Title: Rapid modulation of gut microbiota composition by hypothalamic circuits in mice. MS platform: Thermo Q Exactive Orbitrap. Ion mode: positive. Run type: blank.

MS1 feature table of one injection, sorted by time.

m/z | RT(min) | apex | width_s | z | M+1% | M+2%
130.1227 | 10.75 | 2.2e4 | 26 | - | - | -
138.1026 | 10.75 | 1.7e4 | 158 | - | - | -
87.0916 | 10.75 | 1.7e4 | 32 | - | - | -
85.0842 | 10.75 | 1.4e4 | 65 | - | - | -
119.0816 | 10.75 | 1.1e4 | 42 | - | - | -
249.9150 | 10.80 | 3.7e4 | 39 | - | - | -
182.1541 | 10.80 | 2.8e4 | 62 | - | - | -
74.0714 | 10.80 | 2.2e4 | 26 | - | - | -
252.9728 | 10.80 | 1.8e4 | 26 | - | - | -
240.0963 | 10.80 | 1.6e4 | 29 | - | - | -
252.8999 | 10.80 | 1.6e4 | 45 | - | - | -
157.1417 | 10.80 | 1.5e4 | 45 | - | - | -
149.0823 | 10.80 | 1.4e4 | 71 | - | - | -
192.9762 | 10.80 | 1.3e4 | 26 | - | - | -
378.8614 | 10.80 | 1.3e4 | 36 | - | - | -
362.8989 | 10.80 | 1.2e4 | 19 | - | - | -
131.1179 | 10.80 | 1.2e4 | 29 | - | - | -
83.0691 | 10.85 | 4.1e4 | 29 | - | - | -
83.0473 | 10.85 | 3.1e4 | 94 | - | - | -
218.9363 | 10.85 | 1.8e4 | 26 | - | - | -
190.9793 | 10.85 | 1.8e4 | 65 | - | - | -
149.9968 | 10.85 | 1.6e4 | 22 | - | - | -
114.1277 | 10.85 | 1.6e4 | 29 | - | - | -
155.1179 | 10.85 | 1.5e4 | 29 | - | - | -
195.0056 | 10.85 | 1.5e4 | 29 | - | - | -
207.9508 | 10.85 | 1.5e4 | 42 | - | - | -
81.9879 | 10.91 | 2.0e5 | 16 | - | - | -
139.9147 | 10.91 | 1.3e5 | 13 | - | - | -
174.9380 | 10.91 | 1.0e5 | 19 | - | - | -
106.9506 | 10.91 | 6.7e4 | 19 | - | - | -
112.8958 | 10.91 | 4.1e4 | 13 | - | - | -
144.9776 | 10.91 | 2.7e4 | 55 | - | - | -
83.0582 | 10.96 | 4.2e5 | 42 | - | - | -
157.1084 | 10.96 | 1.6e5 | 55 | - | - | -
191.9281 | 10.96 | 9.6e4 | 16 | - | - | -
157.0972 | 10.96 | 7.8e4 | 13 | - | - | -
259.9154 | 10.96 | 4.8e4 | 16 | - | - | -
146.1651 | 10.96 | 2.6e4 | 62 | - | - | -
138.1278 | 10.96 | 2.2e4 | 42 | - | - | -
208.1332 | 10.96 | 1.5e4 | 16 | - | - | -
